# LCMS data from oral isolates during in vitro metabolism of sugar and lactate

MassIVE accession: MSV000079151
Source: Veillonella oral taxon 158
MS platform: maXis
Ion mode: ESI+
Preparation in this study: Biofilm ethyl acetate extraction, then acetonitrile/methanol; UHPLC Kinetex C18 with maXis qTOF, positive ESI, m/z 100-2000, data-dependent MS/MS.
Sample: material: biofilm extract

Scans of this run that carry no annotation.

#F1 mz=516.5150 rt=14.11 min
<peaks>
* 95.086, 11
* 104.062, 12
* 135.002, 21
* 145.103, 11
* 148.091, 10
* 163.151, 10
* 167.992, 12
* 175.036, 10
* 182.903, 11
* 226.948, 11
* 243.177, 10
* 243.947, 10
* 244.986, 17
* 249.184, 10
* 257.276, 16
* 269.281, 13
* 270.972, 10
* 311.012, 10
* 343.210, 12
* 348.261, 11
* 404.916, 13
* 429.994, 10
* 470.364, 10
* 473.068, 10
* 473.343, 12
* 473.373, 12
* 474.383, 17
* 475.377, 12
* 476.361, 10
* 477.372, 17
* 487.405, 11
* 513.327, 15
* 514.446, 17
* 514.501, 11
* 514.534, 29
* 516.510, 100
</peaks>

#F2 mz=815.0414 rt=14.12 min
<peaks>
* 135.102, 16
* 146.988, 17
* 150.128, 100
* 172.144, 10
* 184.072, 25
* 196.120, 11
* 201.951, 10
* 217.110, 10
* 226.957, 15
* 270.979, 17
* 303.175, 9
* 365.985, 9
* 377.302, 10
* 379.032, 13
* 467.821, 11
* 474.343, 10
* 492.549, 18
* 498.914, 10
* 505.322, 9
* 515.433, 11
* 568.454, 9
* 588.497, 10
* 609.470, 10
* 642.848, 12
* 651.475, 10
* 678.912, 11
* 748.519, 37
* 751.531, 11
* 775.552, 17
* 776.558, 13
* 788.580, 12
* 811.557, 10
* 811.673, 17
* 811.913, 9
* 812.673, 16
* 815.031, 24
</peaks>

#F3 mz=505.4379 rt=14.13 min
<peaks>
* 121.104, 4
* 130.066, 3
* 136.110, 3
* 165.980, 3
* 172.115, 7
* 175.038, 3
* 182.188, 3
* 188.074, 4
* 196.135, 3
* 221.129, 4
* 224.092, 3
* 226.956, 3
* 229.930, 4
* 234.906, 4
* 242.002, 3
* 256.263, 11
* 256.300, 3
* 270.314, 6
* 284.296, 8
* 297.303, 3
* 304.976, 4
* 310.315, 8
* 320.012, 4
* 325.195, 4
* 422.962, 3
* 461.340, 4
* 463.355, 4
* 464.358, 7
* 465.373, 6
* 479.341, 4
* 489.354, 3
* 490.529, 6
* 502.412, 3
* 503.364, 5
* 503.438, 3
* 505.433, 100
</peaks>

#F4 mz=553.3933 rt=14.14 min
<peaks>
* 116.057, 11
* 133.100, 12
* 150.127, 10
* 156.139, 9
* 173.077, 9
* 203.913, 9
* 212.200, 13
* 226.954, 13
* 237.129, 10
* 243.285, 9
* 257.266, 10
* 262.934, 11
* 265.954, 10
* 270.285, 10
* 285.296, 9
* 286.946, 10
* 291.260, 11
* 298.345, 21
* 299.992, 11
* 313.177, 35
* 314.181, 16
* 349.175, 11
* 351.183, 11
* 369.190, 9
* 387.323, 12
* 486.540, 9
* 492.549, 12
* 507.427, 10
* 511.389, 9
* 521.310, 10
* 550.537, 19
* 550.631, 51
* 551.432, 22
* 551.544, 15
* 551.625, 40
* 553.390, 100
</peaks>

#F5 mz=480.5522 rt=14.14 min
<peaks>
* 116.049, 9
* 143.089, 11
* 172.115, 8
* 175.152, 8
* 184.895, 8
* 195.123, 10
* 218.112, 12
* 218.921, 10
* 222.216, 9
* 226.951, 18
* 228.264, 9
* 235.037, 9
* 240.235, 14
* 252.238, 12
* 282.276, 8
* 283.172, 8
* 309.207, 10
* 310.309, 12
* 311.321, 9
* 320.001, 8
* 435.365, 10
* 436.992, 8
* 437.363, 11
* 439.154, 11
* 441.116, 8
* 441.293, 8
* 452.335, 13
* 452.381, 9
* 477.355, 10
* 477.411, 13
* 477.952, 8
* 478.248, 9
* 478.327, 21
* 478.441, 18
* 478.484, 9
* 480.551, 100
</peaks>

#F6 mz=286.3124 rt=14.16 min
<peaks>
* 148.952, 12
* 192.875, 10
* 217.108, 8
* 218.100, 8
* 218.921, 8
* 226.949, 8
* 239.137, 8
* 245.111, 10
* 258.126, 11
* 268.117, 11
* 271.107, 9
* 284.292, 8
* 284.322, 10
* 286.312, 100
</peaks>

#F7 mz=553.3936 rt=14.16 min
<peaks>
* 93.067, 10
* 122.091, 12
* 130.154, 15
* 135.102, 15
* 151.134, 13
* 212.209, 11
* 217.102, 11
* 221.138, 11
* 228.228, 14
* 254.285, 11
* 268.266, 12
* 268.299, 12
* 289.248, 14
* 299.348, 13
* 313.182, 13
* 338.346, 11
* 347.022, 12
* 351.174, 17
* 352.902, 12
* 365.163, 16
* 370.200, 11
* 379.967, 12
* 389.323, 11
* 493.545, 11
* 511.397, 32
* 514.255, 12
* 520.479, 11
* 533.587, 12
* 550.419, 14
* 550.531, 23
* 550.628, 100
* 551.403, 32
* 551.461, 18
* 551.525, 20
* 551.637, 46
* 553.392, 43
</peaks>

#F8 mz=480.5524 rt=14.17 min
<peaks>
* 135.005, 8
* 136.101, 10
* 196.112, 9
* 212.232, 8
* 216.920, 6
* 217.101, 9
* 218.930, 8
* 219.056, 7
* 242.247, 8
* 256.303, 8
* 284.913, 6
* 286.309, 6
* 308.151, 10
* 310.307, 12
* 320.001, 6
* 326.923, 8
* 337.186, 7
* 347.181, 8
* 351.794, 9
* 413.252, 7
* 416.069, 7
* 416.304, 7
* 424.293, 7
* 436.980, 7
* 438.166, 6
* 439.137, 7
* 439.471, 6
* 460.442, 6
* 477.496, 6
* 478.321, 9
* 478.370, 14
* 478.460, 12
* 478.539, 6
* 480.551, 100
</peaks>

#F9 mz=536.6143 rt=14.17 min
<peaks>
* 104.998, 9
* 135.114, 8
* 150.126, 22
* 160.032, 7
* 172.115, 7
* 226.257, 7
* 226.951, 9
* 234.187, 7
* 240.243, 7
* 265.971, 13
* 266.974, 8
* 270.319, 7
* 271.238, 8
* 282.284, 7
* 282.322, 9
* 302.061, 9
* 302.967, 7
* 369.136, 7
* 396.883, 9
* 492.550, 16
* 493.337, 8
* 493.560, 13
* 494.541, 17
* 495.408, 7
* 496.370, 9
* 519.549, 8
* 520.538, 7
* 521.542, 7
* 533.421, 8
* 533.494, 9
* 534.392, 7
* 534.430, 10
* 534.478, 11
* 534.491, 11
* 534.556, 10
* 536.612, 100
</peaks>

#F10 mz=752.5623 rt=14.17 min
<peaks>
* 120.969, 16
* 150.126, 37
* 151.132, 19
* 164.009, 12
* 165.012, 13
* 187.156, 13
* 189.140, 12
* 216.923, 13
* 217.111, 13
* 240.151, 13
* 256.271, 16
* 318.309, 15
* 365.817, 13
* 473.256, 12
* 494.540, 13
* 558.512, 13
* 614.448, 12
* 619.526, 32
* 627.540, 12
* 688.628, 17
* 689.612, 13
* 693.347, 14
* 709.380, 100
* 709.503, 15
* 710.386, 61
* 711.374, 60
* 711.631, 13
* 712.382, 39
* 748.535, 31
* 749.502, 17
* 749.542, 15
* 749.595, 17
* 750.500, 12
* 750.566, 32
* 750.685, 13
* 752.562, 48
</peaks>

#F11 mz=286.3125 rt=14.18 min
<peaks>
* 107.082, 10
* 133.081, 6
* 173.077, 13
* 216.917, 8
* 223.247, 7
* 227.081, 7
* 239.146, 10
* 240.154, 10
* 241.154, 9
* 243.136, 5
* 246.184, 6
* 268.292, 10
* 283.933, 8
* 284.210, 12
* 284.288, 12
* 286.311, 100
</peaks>

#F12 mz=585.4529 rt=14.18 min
<peaks>
* 129.988, 8
* 137.129, 10
* 139.129, 8
* 150.129, 11
* 151.131, 7
* 167.999, 7
* 172.112, 7
* 217.198, 7
* 248.195, 9
* 281.153, 7
* 283.986, 8
* 301.220, 10
* 303.910, 10
* 311.932, 7
* 315.003, 8
* 330.246, 8
* 353.292, 8
* 361.347, 7
* 383.182, 7
* 387.220, 7
* 504.946, 8
* 511.381, 10
* 518.424, 8
* 530.395, 8
* 537.483, 7
* 540.296, 7
* 541.458, 7
* 542.264, 9
* 545.374, 9
* 546.373, 8
* 546.462, 8
* 567.446, 8
* 583.254, 10
* 583.299, 9
* 583.591, 10
* 585.446, 100
</peaks>

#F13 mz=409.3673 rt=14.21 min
<peaks>
* 135.002, 14
* 149.129, 10
* 150.132, 7
* 167.081, 7
* 184.072, 5
* 207.014, 11
* 207.937, 11
* 257.933, 11
* 263.838, 10
* 282.305, 7
* 320.317, 15
* 341.096, 12
* 343.187, 9
* 345.162, 8
* 350.179, 14
* 366.247, 9
* 366.914, 7
* 371.173, 10
* 393.372, 8
* 394.404, 9
* 395.385, 9
* 396.379, 6
* 397.104, 6
* 403.935, 7
* 407.225, 10
* 407.326, 10
* 409.365, 100
</peaks>

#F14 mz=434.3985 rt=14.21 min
<peaks>
* 135.102, 8
* 150.129, 7
* 158.958, 11
* 167.993, 6
* 173.082, 8
* 184.888, 10
* 185.040, 5
* 216.922, 8
* 226.947, 22
* 227.951, 13
* 231.093, 9
* 243.213, 10
* 262.086, 6
* 262.118, 7
* 369.296, 7
* 377.194, 5
* 390.363, 5
* 391.371, 8
* 391.961, 4
* 392.391, 6
* 407.342, 8
* 417.401, 7
* 432.249, 8
* 432.323, 11
* 432.363, 17
* 432.460, 6
* 434.396, 100
</peaks>

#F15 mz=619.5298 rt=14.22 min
<peaks>
* 150.128, 80
* 159.112, 17
* 191.184, 17
* 196.122, 19
* 226.952, 27
* 229.922, 17
* 236.993, 18
* 277.222, 17
* 289.951, 18
* 292.004, 20
* 312.322, 33
* 323.316, 24
* 329.967, 20
* 331.936, 22
* 345.003, 21
* 351.961, 24
* 374.343, 17
* 393.964, 24
* 413.977, 21
* 415.968, 37
* 430.901, 19
* 475.990, 26
* 540.006, 34
* 543.024, 17
* 558.013, 17
* 574.502, 19
* 580.322, 18
* 580.420, 17
* 581.465, 35
* 616.491, 32
* 616.564, 86
* 616.668, 23
* 617.490, 40
* 617.563, 100
* 617.632, 17
* 619.525, 84
</peaks>

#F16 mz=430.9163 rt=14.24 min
<peaks>
* 90.980, 12
* 121.119, 13
* 135.100, 13
* 150.125, 11
* 158.964, 8
* 159.974, 16
* 165.089, 9
* 167.994, 9
* 172.175, 12
* 179.186, 7
* 195.059, 8
* 217.098, 10
* 219.215, 10
* 226.951, 100
* 227.957, 11
* 228.222, 6
* 228.956, 10
* 279.054, 14
* 355.244, 9
* 362.918, 9
* 363.115, 12
* 387.259, 7
* 390.368, 39
* 391.372, 21
* 400.327, 14
* 416.239, 9
* 427.298, 12
* 428.330, 15
* 428.385, 12
* 428.439, 12
* 429.325, 10
* 429.399, 9
</peaks>

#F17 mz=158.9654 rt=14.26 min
<peaks>
* 117.062, 21
* 119.069, 19
* 145.072, 23
* 146.084, 100
</peaks>

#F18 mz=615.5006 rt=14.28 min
<peaks>
* 135.005, 15
* 136.111, 12
* 150.133, 11
* 158.963, 18
* 172.113, 12
* 205.091, 9
* 206.107, 8
* 215.097, 10
* 215.176, 9
* 217.105, 8
* 231.132, 9
* 241.197, 12
* 270.978, 11
* 305.191, 9
* 310.307, 10
* 311.306, 8
* 312.326, 100
* 313.326, 20
* 314.336, 9
* 326.189, 9
* 408.177, 14
* 409.030, 11
* 409.187, 9
* 507.511, 8
* 511.374, 8
* 571.353, 10
* 574.502, 8
* 577.454, 8
* 578.329, 12
* 612.262, 8
* 612.400, 11
* 612.493, 9
* 613.371, 8
* 613.460, 48
* 613.537, 27
* 613.587, 11
</peaks>

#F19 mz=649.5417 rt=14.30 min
<peaks>
* 135.000, 7
* 150.128, 41
* 158.974, 7
* 172.119, 9
* 177.161, 7
* 220.209, 9
* 264.269, 16
* 265.252, 18
* 271.247, 9
* 299.110, 8
* 310.325, 8
* 323.258, 18
* 327.182, 7
* 345.262, 8
* 359.212, 10
* 363.279, 8
* 393.322, 7
* 448.958, 8
* 566.554, 7
* 579.383, 7
* 583.496, 7
* 600.438, 8
* 606.476, 9
* 607.459, 7
* 607.480, 7
* 608.304, 8
* 608.547, 7
* 609.519, 15
* 610.526, 9
* 631.469, 12
* 631.614, 9
* 646.610, 12
* 647.458, 15
* 647.516, 23
* 647.620, 35
* 649.535, 100
</peaks>

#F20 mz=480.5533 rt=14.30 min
<peaks>
* 129.988, 6
* 135.003, 6
* 137.096, 5
* 199.141, 4
* 217.104, 5
* 227.018, 4
* 243.279, 4
* 270.308, 6
* 282.760, 4
* 283.212, 7
* 312.318, 4
* 327.139, 5
* 343.224, 5
* 348.283, 5
* 388.290, 5
* 425.843, 4
* 434.354, 4
* 439.474, 4
* 441.304, 5
* 442.136, 5
* 442.308, 13
* 443.334, 6
* 448.305, 6
* 464.516, 13
* 467.188, 4
* 477.351, 4
* 477.499, 11
* 478.380, 6
* 478.437, 10
* 478.519, 6
* 480.548, 100
</peaks>

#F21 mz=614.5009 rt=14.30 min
<peaks>
* 135.005, 11
* 136.114, 15
* 150.128, 52
* 172.117, 15
* 173.081, 14
* 199.169, 11
* 243.943, 12
* 249.112, 12
* 261.120, 15
* 268.224, 14
* 282.312, 13
* 310.312, 24
* 311.306, 11
* 312.328, 100
* 313.330, 21
* 314.330, 18
* 315.333, 15
* 341.368, 11
* 353.895, 13
* 359.212, 11
* 397.929, 12
* 406.972, 11
* 408.188, 11
* 409.184, 12
* 454.404, 17
* 480.225, 11
* 491.534, 13
* 570.308, 14
* 573.310, 11
* 573.500, 11
* 575.530, 14
* 590.067, 12
* 611.625, 16
* 612.441, 15
* 612.537, 16
* 614.496, 82
</peaks>

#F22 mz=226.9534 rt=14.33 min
<peaks>
* 90.978, 42
* 111.079, 66
* 142.159, 49
* 149.131, 72
* 156.138, 61
* 158.965, 100
* 185.208, 65
* 208.168, 58
* 210.115, 48
* 211.103, 48
* 224.199, 59
* 225.139, 39
* 225.207, 51
</peaks>

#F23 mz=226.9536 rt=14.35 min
<peaks>
* 111.123, 29
* 112.117, 39
* 116.974, 53
* 134.093, 42
* 142.159, 57
* 143.959, 30
* 156.947, 38
* 158.089, 39
* 158.964, 100
* 167.069, 41
* 170.092, 59
* 184.202, 53
* 198.137, 53
* 210.132, 38
* 212.107, 48
* 213.149, 41
* 225.109, 41
* 225.133, 47
</peaks>

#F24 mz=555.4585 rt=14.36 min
<peaks>
* 122.100, 7
* 145.964, 8
* 150.132, 10
* 151.136, 8
* 158.961, 8
* 184.891, 6
* 196.097, 6
* 215.223, 7
* 216.920, 13
* 238.027, 7
* 256.258, 10
* 266.294, 7
* 282.305, 6
* 297.216, 8
* 309.262, 6
* 322.204, 6
* 351.913, 8
* 354.925, 7
* 362.941, 6
* 409.167, 6
* 484.460, 8
* 493.551, 8
* 495.562, 8
* 516.431, 7
* 516.531, 6
* 517.392, 7
* 525.420, 7
* 534.565, 9
* 538.447, 8
* 539.246, 8
* 552.557, 8
* 552.624, 8
* 552.783, 9
* 553.394, 10
* 553.444, 9
* 555.460, 100
</peaks>

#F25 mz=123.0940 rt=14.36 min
<peaks>
* 103.957, 57
* 105.956, 45
* 106.067, 40
* 107.082, 51
* 123.093, 100
</peaks>

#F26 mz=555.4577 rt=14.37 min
<peaks>
* 149.134, 5
* 172.117, 13
* 217.107, 6
* 217.131, 6
* 217.193, 6
* 226.952, 16
* 244.986, 6
* 250.162, 6
* 258.282, 6
* 264.271, 6
* 270.278, 7
* 282.285, 6
* 283.326, 9
* 288.870, 8
* 363.931, 7
* 365.136, 6
* 448.452, 5
* 483.456, 7
* 502.373, 6
* 511.284, 6
* 511.386, 6
* 512.351, 6
* 514.395, 8
* 515.008, 6
* 515.405, 6
* 517.452, 16
* 518.188, 7
* 552.460, 13
* 552.498, 5
* 552.550, 14
* 552.642, 9
* 553.283, 8
* 553.390, 7
* 553.439, 10
* 553.556, 6
* 555.454, 100
</peaks>

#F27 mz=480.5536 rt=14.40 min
<peaks>
* 131.082, 4
* 150.127, 6
* 156.143, 5
* 199.184, 7
* 208.960, 5
* 216.176, 4
* 226.952, 3
* 242.246, 3
* 242.277, 3
* 242.299, 4
* 244.080, 4
* 244.261, 4
* 256.268, 4
* 256.300, 9
* 261.127, 3
* 286.313, 5
* 297.024, 4
* 309.213, 3
* 310.327, 5
* 315.202, 3
* 343.224, 4
* 353.315, 4
* 410.860, 5
* 412.849, 5
* 415.013, 4
* 438.424, 3
* 439.134, 8
* 440.247, 4
* 443.334, 4
* 478.335, 3
* 478.439, 7
* 478.486, 3
* 480.551, 100
</peaks>

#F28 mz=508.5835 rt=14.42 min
<peaks>
* 150.134, 3
* 161.139, 5
* 167.991, 5
* 199.180, 4
* 200.178, 5
* 204.086, 4
* 212.114, 5
* 226.967, 4
* 230.117, 4
* 236.152, 4
* 239.260, 4
* 254.252, 6
* 256.261, 3
* 256.299, 4
* 270.284, 4
* 272.270, 7
* 282.276, 9
* 282.327, 4
* 284.298, 3
* 300.281, 4
* 304.986, 4
* 308.276, 3
* 381.333, 3
* 392.907, 3
* 395.278, 3
* 440.956, 4
* 465.374, 3
* 485.337, 4
* 489.379, 4
* 490.532, 4
* 505.436, 8
* 505.513, 6
* 506.385, 7
* 506.469, 15
* 506.561, 4
* 508.579, 100
</peaks>

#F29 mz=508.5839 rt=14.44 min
<peaks>
* 135.003, 8
* 153.072, 5
* 200.954, 4
* 203.183, 4
* 216.916, 4
* 222.183, 4
* 240.270, 6
* 254.247, 9
* 255.249, 4
* 256.261, 5
* 265.959, 5
* 272.264, 5
* 273.263, 5
* 282.281, 6
* 284.285, 4
* 285.295, 5
* 300.284, 7
* 301.290, 5
* 304.962, 7
* 310.274, 5
* 312.332, 5
* 336.922, 5
* 349.181, 4
* 355.296, 4
* 382.325, 5
* 437.349, 4
* 468.970, 4
* 471.369, 4
* 487.342, 4
* 502.818, 4
* 505.307, 4
* 505.438, 5
* 505.546, 4
* 506.465, 9
* 506.516, 5
* 508.580, 100
</peaks>

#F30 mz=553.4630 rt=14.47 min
<peaks>
* 129.984, 6
* 137.127, 6
* 169.084, 6
* 172.120, 6
* 199.079, 7
* 226.952, 17
* 234.232, 6
* 243.943, 6
* 254.248, 13
* 261.114, 6
* 264.268, 13
* 282.278, 6
* 282.318, 7
* 283.275, 7
* 289.245, 8
* 298.349, 13
* 303.296, 6
* 352.903, 6
* 387.302, 6
* 414.936, 10
* 445.330, 7
* 486.377, 7
* 494.575, 8
* 498.464, 7
* 510.472, 7
* 511.397, 8
* 513.403, 7
* 516.192, 7
* 516.436, 8
* 522.560, 7
* 550.432, 8
* 550.629, 53
* 551.255, 7
* 551.452, 9
* 551.632, 46
* 553.461, 100
</peaks>

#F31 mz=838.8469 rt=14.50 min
<peaks>
* 125.000, 12
* 135.104, 12
* 136.114, 19
* 142.948, 16
* 146.981, 13
* 150.126, 47
* 150.166, 13
* 151.137, 24
* 158.965, 21
* 184.072, 36
* 196.053, 16
* 216.912, 15
* 226.951, 100
* 258.275, 12
* 266.041, 11
* 273.171, 14
* 307.295, 14
* 340.138, 12
* 343.228, 12
* 362.923, 18
* 540.443, 14
* 556.857, 15
* 566.891, 17
* 567.896, 12
* 600.892, 11
* 702.862, 13
* 770.846, 18
* 773.633, 13
* 774.533, 12
* 774.545, 20
* 774.565, 39
* 776.557, 18
* 836.597, 22
* 836.648, 18
* 836.946, 15
* 837.239, 16
</peaks>

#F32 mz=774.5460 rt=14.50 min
<peaks>
* 124.940, 11
* 150.128, 67
* 155.101, 14
* 158.964, 22
* 164.141, 14
* 167.987, 17
* 172.115, 19
* 173.079, 14
* 174.951, 12
* 184.071, 21
* 185.994, 24
* 197.077, 14
* 200.948, 25
* 226.209, 12
* 226.949, 29
* 287.259, 13
* 362.916, 13
* 366.883, 16
* 428.249, 12
* 444.382, 15
* 449.237, 12
* 458.309, 13
* 498.909, 20
* 525.161, 12
* 569.899, 15
* 570.883, 15
* 634.844, 13
* 640.941, 12
* 663.594, 12
* 705.554, 12
* 734.631, 13
* 758.255, 12
* 771.502, 12
* 772.533, 16
* 772.696, 15
* 774.541, 100
</peaks>

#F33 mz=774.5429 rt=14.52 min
<peaks>
* 120.961, 10
* 136.110, 12
* 148.110, 13
* 150.127, 65
* 151.132, 11
* 158.962, 20
* 167.979, 38
* 184.074, 18
* 185.998, 13
* 203.064, 11
* 222.180, 11
* 226.948, 18
* 240.197, 11
* 298.302, 11
* 315.205, 11
* 362.923, 12
* 379.943, 13
* 428.261, 13
* 430.914, 11
* 437.886, 11
* 480.989, 12
* 494.557, 11
* 498.903, 16
* 597.842, 12
* 629.575, 13
* 634.864, 18
* 704.850, 13
* 706.460, 16
* 707.463, 15
* 731.542, 15
* 736.482, 11
* 771.606, 18
* 772.507, 22
* 772.560, 11
* 772.657, 13
* 774.539, 100
</peaks>

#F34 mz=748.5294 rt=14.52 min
<peaks>
* 116.052, 36
* 120.967, 35
* 126.126, 31
* 129.984, 37
* 135.002, 70
* 150.126, 100
* 151.132, 56
* 152.145, 30
* 163.151, 37
* 167.980, 39
* 172.118, 42
* 185.073, 34
* 186.989, 41
* 266.297, 37
* 279.982, 37
* 289.283, 32
* 291.888, 32
* 336.930, 31
* 362.932, 32
* 474.936, 53
* 509.450, 33
* 542.973, 33
* 547.532, 33
* 589.542, 96
* 599.268, 31
* 603.353, 41
* 603.411, 42
* 604.546, 56
* 605.530, 42
* 605.562, 37
* 629.540, 32
* 705.473, 48
* 744.617, 32
* 744.724, 34
* 745.824, 33
* 746.475, 33
</peaks>
